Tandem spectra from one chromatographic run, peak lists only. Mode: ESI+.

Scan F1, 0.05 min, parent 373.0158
strong (>30%): 98.9849 140.9946 186.9990
weak (<5%): 98.9557 100.9874 187.9236 214.9645 247.9435 316.8918

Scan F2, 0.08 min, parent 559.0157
strong (>30%): 140.9944 187.0000
medium (5-30%): 98.9855
weak (<5%): 141.9966 188.0022 205.0200 246.9485 305.1063 373.8886 554.7224

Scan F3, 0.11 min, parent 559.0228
strong (>30%): 140.9951 187.0006
medium (5-30%): 98.9822 188.0051
weak (<5%): 98.8614 159.0073 168.9925 189.0006 363.9983 373.0013

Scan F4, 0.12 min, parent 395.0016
strong (>30%): 208.9829
medium (5-30%): 140.9959 150.0950 211.1465 254.9417 281.9068 282.9479 304.9493 322.9570 323.8690

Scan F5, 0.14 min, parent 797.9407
strong (>30%): 267.8820 285.8953 425.9033
medium (5-30%): 208.9806 249.8740 287.8962 337.8997 356.9035 426.0201 426.9192

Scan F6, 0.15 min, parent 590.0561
strong (>30%): 112.0512 152.0539
medium (5-30%): 97.0228 306.0486 383.8633 388.8153 404.0195 422.8477 496.9289 533.5578

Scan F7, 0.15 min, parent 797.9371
strong (>30%): 267.8813 285.8912 425.9128
medium (5-30%): 186.9980 210.0564 249.8706 268.8900 283.9029 355.8994 426.9115

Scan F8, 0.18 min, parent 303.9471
strong (>30%): 170.9167 188.9243 215.9114 216.9197
medium (5-30%): 169.9006 185.8982 198.9080 203.9067 205.9241 206.9332

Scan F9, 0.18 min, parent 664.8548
strong (>30%): 480.8289 622.0328
medium (5-30%): 346.8096 364.8266 390.8192 434.8301 452.8314 498.8395 539.9979 623.0340

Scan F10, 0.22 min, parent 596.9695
strong (>30%): 410.9426
medium (5-30%): 242.9618 260.9677 284.9666 304.9106 322.9337 340.9380 364.9359 392.9287 412.9515

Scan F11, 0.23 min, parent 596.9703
strong (>30%): 340.9320 410.9399
medium (5-30%): 214.9620 260.9663 270.9315 322.9226 358.9466 364.9358 392.9217 411.9435

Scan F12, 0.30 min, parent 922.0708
strong (>30%): 112.0471 208.9812 232.0583 285.8712 321.9384 425.9204 470.3867 629.8882 672.7627 835.9649

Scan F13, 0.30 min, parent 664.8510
strong (>30%): 480.8343 622.0266
medium (5-30%): 161.0441 358.8293 406.8376 410.8185 434.8278 450.8228 462.8326 623.0271

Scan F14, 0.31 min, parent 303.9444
strong (>30%): 170.9127 188.9237 203.9102 216.9191
medium (5-30%): 185.8986 198.9073 205.9277 206.9336 215.9117 233.9239

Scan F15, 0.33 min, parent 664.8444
strong (>30%): 622.0302
medium (5-30%): 410.8243 415.9686 424.8275 452.8328 478.8429 480.8470 481.8383 498.8569 623.0330

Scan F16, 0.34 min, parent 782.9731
strong (>30%): 410.9415
medium (5-30%): 224.9581 249.8686 340.9359 389.9641 392.9173 411.9448 412.9492 428.9656 695.7839

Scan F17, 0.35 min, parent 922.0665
strong (>30%): 112.0523 208.9796 390.7661 576.1652 620.8408 635.8844 642.8765
medium (5-30%): 152.0560 416.9433 454.9272

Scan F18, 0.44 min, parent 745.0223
strong (>30%): 187.0031
medium (5-30%): 125.1061 140.9928 189.0016 205.0126 208.9844 373.0000 444.9103 470.8494

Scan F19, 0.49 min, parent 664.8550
strong (>30%): 480.8303 622.0294
medium (5-30%): 208.9831 346.8174 358.8317 392.8230 393.9664 410.8249 498.8451 623.0339

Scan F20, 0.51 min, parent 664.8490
strong (>30%): 410.8314 622.0325
medium (5-30%): 364.8139 434.8287 480.8336 498.8378 539.9958 558.0059 621.9654 623.0303

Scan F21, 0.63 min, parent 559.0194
strong (>30%): 140.9953 187.0011
medium (5-30%): 98.9841
weak (<5%): 205.0147

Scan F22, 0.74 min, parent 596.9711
strong (>30%): 340.9328 410.9463
medium (5-30%): 224.9506 260.9557 294.9408 322.9269 344.9330 364.9245 392.9302 411.9374

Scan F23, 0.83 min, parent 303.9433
strong (>30%): 170.9134 188.9233 205.9303 206.9354
medium (5-30%): 154.9222 190.9673 198.9064 214.9315 216.9249 233.9246

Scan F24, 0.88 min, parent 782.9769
strong (>30%): 410.9428
medium (5-30%): 208.0208 340.9398 364.9334 392.9364 411.9373 412.9454
weak (<5%): 208.9821 399.8690 490.1798

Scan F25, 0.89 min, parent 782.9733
strong (>30%): 410.9406
medium (5-30%): 208.9782 260.9646 340.9300 392.9258 411.9456 412.9409
weak (<5%): 382.8258 435.8465 691.8340

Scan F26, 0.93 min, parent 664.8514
strong (>30%): 622.0287
medium (5-30%): 340.8254 358.8259 392.8233 410.8251 420.7877 434.8167 462.8431 480.8390 623.0645

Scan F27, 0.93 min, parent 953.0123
strong (>30%): 208.9815
medium (5-30%): 209.9873 394.9756 397.9570 410.9330
weak (<5%): 140.9996 187.0044 210.9900 566.7215 580.3477

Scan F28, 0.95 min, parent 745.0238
strong (>30%): 187.0007
medium (5-30%): 126.0787 140.9924 188.9969 372.9954 558.0251 623.0332 715.9616
weak (<5%): 187.9992 404.0223

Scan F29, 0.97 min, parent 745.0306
strong (>30%): 187.0004
medium (5-30%): 98.9819 140.9922 141.0191 188.0078 205.0181 208.9837 372.9941 373.9987 540.0375

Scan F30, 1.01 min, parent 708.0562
strong (>30%): 602.0237 690.0059
medium (5-30%): 540.0074 582.0181 603.0217 670.0026 688.0109 691.0084 692.0053 706.0076

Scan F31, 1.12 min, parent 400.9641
strong (>30%): 222.9401 240.9537 258.9649 276.9749 277.9749 372.9433 373.9459
medium (5-30%): 259.9656 278.9716 374.9439

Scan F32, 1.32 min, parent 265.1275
strong (>30%): 122.0706 144.0500
medium (5-30%): 123.0754 248.1150
weak (<5%): 113.0305 182.0866 194.0868 207.0287 212.0914 249.1239

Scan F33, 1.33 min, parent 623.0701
strong (>30%): 477.9897 540.0054 558.0176
medium (5-30%): 331.9538 393.9713 413.9774 415.9728 455.9908 475.9958 541.0147

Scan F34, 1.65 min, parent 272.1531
strong (>30%): 153.0651 195.0771 213.0872
medium (5-30%): 98.0576 115.0845 125.0720 167.0792 177.0630 197.0812 255.1088

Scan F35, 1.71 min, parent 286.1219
strong (>30%): 181.0970 209.0935 227.1027 240.0991
medium (5-30%): 110.0711 170.9152 188.9252 189.0851 241.0938 269.1257

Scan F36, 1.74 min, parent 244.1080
strong (>30%): 112.0498 225.1232
medium (5-30%): 95.0241 130.0501 141.0660 170.0685 187.1083 197.1295 226.1240
weak (<5%): 169.0577

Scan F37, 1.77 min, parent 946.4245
strong (>30%): 145.0497 163.0593 325.1123
medium (5-30%): 118.0863 289.0907 326.1208 487.1632
weak (<5%): 127.0385 146.0560 164.0663

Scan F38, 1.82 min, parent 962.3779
strong (>30%): 145.0495 163.0608 325.1136
medium (5-30%): 127.0364 134.0452 289.0901 326.1172 487.1716
weak (<5%): 164.0648 488.1671

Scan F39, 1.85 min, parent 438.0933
strong (>30%): 171.9918 190.0002 208.0138 226.0243 305.0294
medium (5-30%): 128.9863 215.0319 227.0323 251.0471 288.0032

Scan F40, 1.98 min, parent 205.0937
strong (>30%): 98.9856 186.0672
medium (5-30%): 116.9920 130.0511 131.0598 140.9951 142.0466 149.0701 158.0714 187.0689

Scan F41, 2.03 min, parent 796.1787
strong (>30%): 622.0297
medium (5-30%): 175.1077 623.0285
weak (<5%): 624.0381

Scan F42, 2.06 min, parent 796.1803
strong (>30%): 622.0278
medium (5-30%): 175.1096 623.0327
weak (<5%): 176.1136 540.0145 624.0438

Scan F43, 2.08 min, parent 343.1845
strong (>30%): 127.0873 189.0856
medium (5-30%): 128.0913 155.0821 173.0903 181.0981 209.0895 286.1375 287.1581 343.1810

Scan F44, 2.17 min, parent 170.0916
strong (>30%): 134.0594
medium (5-30%): 106.0671 124.0750 135.0630 152.0684
weak (<5%): 123.0711 125.0784 150.0533

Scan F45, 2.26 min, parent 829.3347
strong (>30%): 145.0497 163.0606 325.1135 622.0308
medium (5-30%): 127.0408 146.0531 164.0638 205.1191 289.0900 623.0385

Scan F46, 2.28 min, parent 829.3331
strong (>30%): 145.0498 163.0609 325.1111
medium (5-30%): 127.0385 146.0546 181.0704 205.1149 326.1232 622.0378 623.0254

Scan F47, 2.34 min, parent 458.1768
strong (>30%): 212.0563 260.0768 278.0837
medium (5-30%): 146.0420 166.0540 214.0708 232.0819 242.0659 261.0799 279.0854

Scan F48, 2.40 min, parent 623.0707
strong (>30%): 477.9897 540.0070 558.0175
medium (5-30%): 331.9540 393.9714 413.9785 415.9746 455.9886 475.9946 541.0116

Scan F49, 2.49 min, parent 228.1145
strong (>30%): 141.0658
medium (5-30%): 142.0676 169.0646 171.0782 196.0619 211.0727
weak (<5%): 107.0586 124.0558 212.0679 212.9435

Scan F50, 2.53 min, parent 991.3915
strong (>30%): 145.0503 163.0597 325.1127
medium (5-30%): 127.0407 146.0488 164.0623 289.0925 326.1206 327.1197 487.1700

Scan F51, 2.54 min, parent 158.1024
strong (>30%): 112.0878
medium (5-30%): 96.0444 98.0697 98.9900 100.0754 113.0910 141.0685
weak (<5%): 101.0624

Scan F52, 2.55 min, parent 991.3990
strong (>30%): 145.0487 163.0612 325.1136
medium (5-30%): 127.0366 271.0858 289.0898 326.1192 487.1701
weak (<5%): 146.0502 164.0630

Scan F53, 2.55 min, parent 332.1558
strong (>30%): 108.0810 152.0714 187.1121
medium (5-30%): 124.0767 127.0908 136.0733 141.0663 149.0567 187.0911 314.1060

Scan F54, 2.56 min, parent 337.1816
strong (>30%): 125.0226 150.0879 216.1238 253.1221 283.1310
medium (5-30%): 154.0821 180.0970 198.1138 212.0584 301.1385

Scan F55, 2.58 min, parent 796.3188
strong (>30%): 292.1034 454.1559 622.0255
medium (5-30%): 145.0508 226.0705 274.0901 436.1517 455.1581 616.2073 623.0312

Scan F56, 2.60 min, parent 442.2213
strong (>30%): 216.1237 244.1173 262.1287
medium (5-30%): 130.0884 196.0990 198.1109 204.1328 234.1368 241.0874 245.1172

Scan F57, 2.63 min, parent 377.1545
strong (>30%): 102.0557 217.0830 245.0747
medium (5-30%): 130.0488 133.0609 154.0518 181.0661 182.0454 199.0744 227.0625

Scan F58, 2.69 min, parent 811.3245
strong (>30%): 145.0503 163.0595 325.1135
medium (5-30%): 127.0409 164.0621 187.1071 208.9828 425.9103 439.9484 622.0417

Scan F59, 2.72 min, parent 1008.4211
strong (>30%): 163.0585 325.1147
medium (5-30%): 127.0432 145.0481 146.0507 289.0966 326.1178 343.1248 386.0546 487.1707

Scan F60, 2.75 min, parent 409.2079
strong (>30%): 150.0913 216.1228 325.1391
medium (5-30%): 198.1145 226.0764 242.9596 247.1267 260.9745 326.1341 355.1491

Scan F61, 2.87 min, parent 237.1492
strong (>30%): 110.0715
medium (5-30%): 95.0574 111.0756 162.1031 164.1236 165.1197 166.0597 209.1417 210.1448 235.1204

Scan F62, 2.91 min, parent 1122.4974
strong (>30%): 325.1133
medium (5-30%): 145.0511 163.0598 289.0935 326.1187 487.1673 649.2212
weak (<5%): 127.0410 132.1024 488.1747

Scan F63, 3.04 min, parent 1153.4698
strong (>30%): 325.1128
medium (5-30%): 127.0406 145.0451 163.0587 208.9899 289.0773 326.1163 487.1664 488.1942 649.2289

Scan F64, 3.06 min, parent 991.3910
strong (>30%): 145.0495 163.0592 325.1118
medium (5-30%): 127.0399 132.1022 289.0862 326.1150 487.1555
weak (<5%): 181.0700 622.0211

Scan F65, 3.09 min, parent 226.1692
strong (>30%): 125.0704 209.1274
medium (5-30%): 97.0750 133.0714 138.1167 149.1430 153.0631 154.0757 181.1207 210.1394

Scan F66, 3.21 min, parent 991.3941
strong (>30%): 145.0491 163.0605 325.1148
medium (5-30%): 127.0365 127.0484 146.0529 164.0638 226.1543 326.1221 487.1651

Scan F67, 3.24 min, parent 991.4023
strong (>30%): 145.0506 163.0589 325.1113
medium (5-30%): 109.0398 127.0400 205.1193 290.1068 326.1116 326.1552 487.1924

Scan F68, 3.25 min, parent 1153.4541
strong (>30%): 163.0589 325.1140
medium (5-30%): 145.0501 289.0941 326.1173 487.1712 649.2241
weak (<5%): 164.0611 327.1178 488.1826

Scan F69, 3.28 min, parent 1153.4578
strong (>30%): 163.0611 325.1131
medium (5-30%): 145.0505 289.0951 326.1173 487.1610 488.1577
weak (<5%): 327.1160 649.2323 811.2782

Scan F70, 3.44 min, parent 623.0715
strong (>30%): 477.9925 540.0072
medium (5-30%): 331.9545 393.9712 413.9783 415.9721 455.9899 475.9933 541.0119 558.0196

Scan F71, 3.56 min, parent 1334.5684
strong (>30%): 325.1126 487.1644
medium (5-30%): 145.0466 163.0627 182.0827 289.0879 326.1194 488.1777 649.2252 811.2622

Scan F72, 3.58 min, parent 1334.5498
strong (>30%): 325.1146 487.1686
medium (5-30%): 145.0520 163.0647 182.0835 289.0957 488.1673 649.2133 650.2167 811.2756

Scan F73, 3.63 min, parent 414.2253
strong (>30%): 189.0849 286.1408
medium (5-30%): 127.0921 136.0766 165.0556 190.0849 209.1259 226.1539 227.1652 287.1445

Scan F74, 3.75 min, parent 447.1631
strong (>30%): 148.0632 261.1454
medium (5-30%): 130.0510 169.0513 189.0918 207.0796 244.1416 262.1519 274.0930 344.2097

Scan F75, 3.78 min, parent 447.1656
strong (>30%): 261.1475
medium (5-30%): 148.0622 182.1054 198.1181 215.1394 236.0691 260.1199 262.1444 263.1587 349.1725

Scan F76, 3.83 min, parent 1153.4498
strong (>30%): 163.0594 325.1120
medium (5-30%): 145.0499 326.1164 487.1695 649.2183
weak (<5%): 289.0904 327.1147 488.1726

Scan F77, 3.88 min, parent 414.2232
strong (>30%): 189.0870 286.1421
medium (5-30%): 155.0827 190.0907 209.0900 209.1250 211.1107 251.1123 287.1438 343.1607

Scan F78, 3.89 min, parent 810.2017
strong (>30%): 189.1232 622.0212
medium (5-30%): 623.0411
weak (<5%): 152.0548 163.0610 190.1274

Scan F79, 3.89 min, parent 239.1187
strong (>30%): 146.0602 152.0685
medium (5-30%): 120.9967 124.0736 128.0506 147.0580 153.0742 193.0975 194.0923 204.0636

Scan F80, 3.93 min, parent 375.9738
strong (>30%): 188.9232 270.9357
medium (5-30%): 189.1263 203.9138 206.9391 223.9231 241.9265 242.9445 252.9168 275.9372

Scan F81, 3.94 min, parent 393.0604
strong (>30%): 156.9805 174.9908 193.0046 211.0124
medium (5-30%): 110.0323 197.0016 208.9794 275.0024 291.1513 293.0228

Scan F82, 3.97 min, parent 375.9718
strong (>30%): 189.1247 259.9388 270.9248
medium (5-30%): 185.8979 188.9261 205.9260 242.9424 252.9239 260.9473 288.9380

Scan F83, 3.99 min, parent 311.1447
strong (>30%): 136.0752
medium (5-30%): 119.0492 137.0849 162.9677 177.1015 192.8887 193.0057 204.1063 211.0232 248.9928

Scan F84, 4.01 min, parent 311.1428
strong (>30%): 136.0750
medium (5-30%): 118.0679 119.0482 137.0755 190.9597
weak (<5%): 120.0529 129.1063 148.0638 252.0848 264.1422

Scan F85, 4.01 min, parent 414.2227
strong (>30%): 189.0856 286.1415
medium (5-30%): 155.0799 156.0740 187.1022 212.9682 230.9633 267.1334 368.1840 369.1809

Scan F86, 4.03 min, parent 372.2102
strong (>30%): 98.9823 140.9929
medium (5-30%): 127.0920 129.0669 141.1094 155.0862 187.0019 189.1239 226.1225 268.9368

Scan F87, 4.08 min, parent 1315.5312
strong (>30%): 325.1133 487.1944
medium (5-30%): 145.0482 163.0603 325.2470 326.1006 326.1218 487.1620 649.2523 650.2273

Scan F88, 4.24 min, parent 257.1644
strong (>30%): 128.0719
medium (5-30%): 100.0783 129.0976 136.0425 142.0879 167.0846 203.1107 211.1480
weak (<5%): 169.1018 221.1219

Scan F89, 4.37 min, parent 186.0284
strong (>30%): 98.9849
medium (5-30%): 114.0526 116.9918 122.9818 128.0789 140.9954 144.0878 154.0728 166.0550 184.0859

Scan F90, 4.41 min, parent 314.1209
strong (>30%): 224.1036 268.0903
medium (5-30%): 105.0330 110.0760 156.0710 185.0882 223.0836 250.0885 269.0923 270.0930

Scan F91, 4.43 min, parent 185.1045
strong (>30%): 98.9859
medium (5-30%): 95.0600 96.0428 110.0671 111.0896 112.0974 116.9969 118.9436 140.9973 148.9554

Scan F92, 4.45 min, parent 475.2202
strong (>30%): 130.0872 302.1216 386.1840 431.2001
medium (5-30%): 164.0690 175.1179 184.0742 275.1371 284.1056 432.2102

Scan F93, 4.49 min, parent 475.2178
strong (>30%): 302.1177 386.1837 431.2065
medium (5-30%): 130.0864 152.0711 164.0666 224.0878 387.1804 432.2148 449.2683

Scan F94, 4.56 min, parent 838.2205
strong (>30%): 217.1550 622.0256
medium (5-30%): 152.0615 171.1527 218.1579 623.0452
weak (<5%): 176.0551 308.1190 325.1037 431.2067

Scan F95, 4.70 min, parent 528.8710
strong (>30%): 252.9219 270.9300
medium (5-30%): 136.9300 190.9536 234.9135 288.9391 332.8569 350.9082 381.1243 526.2665

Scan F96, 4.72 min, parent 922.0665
strong (>30%): 289.1116 365.8632 430.8658 435.8714 445.8312
medium (5-30%): 337.8725 339.0450 350.9003 416.8824 436.8717

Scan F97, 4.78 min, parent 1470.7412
strong (>30%): 196.9622 294.9400 392.9135 490.8893 588.8691 686.8440
medium (5-30%): 187.0028 311.1234 394.9196 784.8105

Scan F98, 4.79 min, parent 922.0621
strong (>30%): 350.8947 430.8569 435.8669 485.1958 528.8240
medium (5-30%): 112.0479 416.8498 436.8940 448.8539 528.8524

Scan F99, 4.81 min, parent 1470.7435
strong (>30%): 196.9595 294.9447 392.9146 490.8980 588.8646 686.8484
medium (5-30%): 311.1157 784.8406 882.8282 1176.7440

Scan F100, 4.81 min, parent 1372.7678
strong (>30%): 196.9597 294.9380 392.9179 490.8900 588.8665
medium (5-30%): 311.1449 590.8812 686.8367 784.8207 882.8021

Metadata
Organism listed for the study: Colostethus panamansis
MS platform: maXis
Medium: R2A broth
Setting: ventral skin
Extract: ethyl acetate
Project: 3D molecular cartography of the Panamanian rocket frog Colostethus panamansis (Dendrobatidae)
